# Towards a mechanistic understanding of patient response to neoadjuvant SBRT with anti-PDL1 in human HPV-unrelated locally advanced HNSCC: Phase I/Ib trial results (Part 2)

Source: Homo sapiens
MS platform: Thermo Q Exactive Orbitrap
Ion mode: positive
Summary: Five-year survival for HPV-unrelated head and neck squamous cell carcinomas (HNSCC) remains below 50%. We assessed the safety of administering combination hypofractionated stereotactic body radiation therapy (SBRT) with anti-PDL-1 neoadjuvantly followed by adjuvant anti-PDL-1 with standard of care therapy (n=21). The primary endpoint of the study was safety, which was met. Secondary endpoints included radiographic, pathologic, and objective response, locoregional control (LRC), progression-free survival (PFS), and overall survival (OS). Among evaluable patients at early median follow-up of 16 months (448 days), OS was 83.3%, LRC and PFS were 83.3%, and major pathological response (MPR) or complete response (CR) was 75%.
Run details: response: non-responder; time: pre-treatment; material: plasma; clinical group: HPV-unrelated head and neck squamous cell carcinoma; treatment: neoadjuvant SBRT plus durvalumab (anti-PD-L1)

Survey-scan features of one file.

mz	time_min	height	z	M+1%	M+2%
89.068	1.91	6.2e4	-	-	-
600.261	1.91	5.6e4	-	-	-
184.068	1.91	5.4e4	-	-	-
148.987	1.91	5.4e4	-	-	-
407.747	1.91	4.5e4	-	-	-
237.872	1.91	4.3e4	-	-	-
235.205	1.91	3.8e4	-	-	-
144.931	1.91	3.7e4	-	-	-
628.917	1.91	3.6e4	-	-	-
92.037	1.91	3.5e4	-	-	-
363.216	1.91	3.4e5	1	27	-
102.066	1.91	1.3e5	-	-	-
285.290	1.91	8.0e4	-	-	-
813.618	1.91	7.3e4	-	-	-
247.166	1.91	6.2e4	-	-	-
71.072	1.91	5.5e4	-	-	-
129.958	1.91	5.5e4	-	-	-
760.639	1.91	5.4e4	-	-	-
133.960	1.91	4.6e4	-	-	-
686.567	1.91	3.6e4	-	-	-
98.984	1.92	3.2e5	-	-	-
140.011	1.92	2.9e5	-	-	-
461.998	1.92	2.7e5	-	-	-
701.559	1.92	2.3e5	1	43	-
689.558	1.92	2.2e5	1	43	-
155.047	1.92	2.1e5	-	-	-
813.683	1.92	2.0e5	-	-	-
422.059	1.92	1.6e5	-	-	-
463.996	1.92	1.4e5	-	-	-
503.024	1.92	1.3e5	-	-	-
729.589	1.92	1.3e5	-	-	-
272.258	1.92	1.3e5	-	-	-
412.305	1.92	1.3e5	-	-	-
525.800	1.92	1.1e5	-	-	-
756.552	1.92	9.2e4	-	-	-
812.671	1.92	8.9e4	-	-	-
200.164	1.92	8.4e4	-	-	-
400.763	1.92	7.8e4	-	-	-
757.621	1.92	7.4e4	-	-	-
717.589	1.92	5.6e4	-	-	-
